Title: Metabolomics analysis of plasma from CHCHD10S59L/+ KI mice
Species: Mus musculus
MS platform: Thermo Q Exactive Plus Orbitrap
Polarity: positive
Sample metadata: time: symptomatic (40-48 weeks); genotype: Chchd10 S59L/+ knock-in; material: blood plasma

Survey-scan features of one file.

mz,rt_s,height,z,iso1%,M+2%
88.040,924,4.7e5,-,-,-
70.066,924,4.1e5,-,-,-
132.066,925,2.8e6,-,-,-
86.061,925,7.8e5,-,-,-
72.082,925,7.9e5,-,-,-
124.087,925,6.5e5,-,-,-
100.076,925,4.2e5,-,-,-
83.061,926,9.6e5,-,-,-
144.102,926,6.0e5,-,-,-
132.066,926,2.9e6,-,-,-
84.082,926,7.0e5,-,-,-
98.097,926,5.6e5,-,-,-
293.232,927,4.1e5,-,-,-
88.040,927,4.4e5,-,-,-
88.076,928,1.2e6,-,-,-
132.066,929,2.8e6,-,-,-
151.116,929,4.2e5,-,-,-
122.097,929,1.9e6,-,-,-
132.102,929,1.0e6,-,-,-
61.041,930,6.2e5,-,-,-
74.097,930,6.3e5,-,-,-
149.024,930,4.3e5,-,-,-
590.429,931,4.2e5,-,-,-
88.076,932,1.2e6,-,-,-
132.102,932,9.9e5,-,-,-
60.045,932,4.0e5,-,-,-
132.066,932,2.1e6,-,-,-
112.076,932,5.7e5,-,-,-
88.040,933,4.0e5,-,-,-
86.061,933,7.0e5,-,-,-
61.041,933,6.5e5,-,-,-
74.097,933,5.4e5,-,-,-
159.077,934,7.2e5,-,-,-
316.084,934,2.5e6,1,16,-
132.077,934,5.6e5,-,-,-
132.066,934,2.0e6,-,-,-
60.045,934,5.0e5,-,-,-
83.061,935,9.3e5,-,-,-
162.113,936,1.1e6,-,-,-
74.097,936,6.4e5,-,-,-
225.124,937,7.4e5,1,15,-
132.066,937,1.7e6,-,-,-
294.600,937,4.3e5,-,-,-
302.726,937,1.5e6,2,39,-
136.112,937,4.6e5,-,-,-
112.076,938,5.2e5,-,-,-
74.097,939,7.0e5,-,-,-
60.045,939,5.2e5,-,-,-
404.177,940,6.8e5,-,-,-
256.095,941,1.8e6,1,8,-
112.076,942,5.2e5,-,-,-
72.082,943,1.6e6,1,6,-
61.041,943,6.2e5,-,-,-
148.117,944,9.2e5,-,-,-
604.445,944,5.9e5,1,37,9
126.103,944,6.4e5,1,10,-
74.097,945,7.0e5,-,-,-
109.077,945,4.0e5,-,-,-
132.066,945,9.3e5,-,-,-
613.162,945,5.0e5,1,30,11
114.092,946,5.3e5,-,-,-
119.090,947,4.5e5,-,-,-
83.061,947,1.1e6,-,-,-
106.087,948,1.5e6,-,-,-
74.061,948,5.7e5,-,-,-
132.066,949,8.5e5,-,-,-
276.156,950,8.8e5,1,11,-
407.754,950,5.9e5,2,51,-
74.097,951,6.8e5,-,-,-
112.076,952,4.9e5,-,-,-
61.041,952,5.6e5,-,-,-
114.092,953,5.3e5,-,-,-
132.066,953,8.8e5,-,-,-
61.041,954,5.8e5,-,-,-
74.097,955,6.8e5,-,-,-
61.041,955,5.9e5,-,-,-
258.111,956,5.2e5,-,-,-
74.061,956,5.3e5,-,-,-
112.076,956,5.1e5,-,-,-
61.041,958,5.8e5,-,-,-
74.061,959,5.3e5,-,-,-
276.156,959,8.9e5,-,-,-
61.041,960,6.1e5,-,-,-
112.076,960,4.8e5,-,-,-
227.115,960,1.1e6,1,14,-
302.726,961,1.0e6,2,37,-
604.445,961,5.4e5,1,43,12
132.066,962,7.7e5,-,-,-
102.056,962,7.6e5,-,-,-
132.066,963,7.5e5,-,-,-
74.061,963,5.3e5,-,-,-
61.041,964,5.8e5,-,-,-
132.077,964,5.4e5,-,-,-
114.092,964,5.2e5,-,-,-
74.097,964,7.2e5,-,-,-
112.076,966,5.3e5,-,-,-
88.076,966,1.4e6,-,-,-
102.056,966,8.2e5,-,-,-
61.041,967,6.3e5,-,-,-
132.066,967,7.7e5,-,-,-
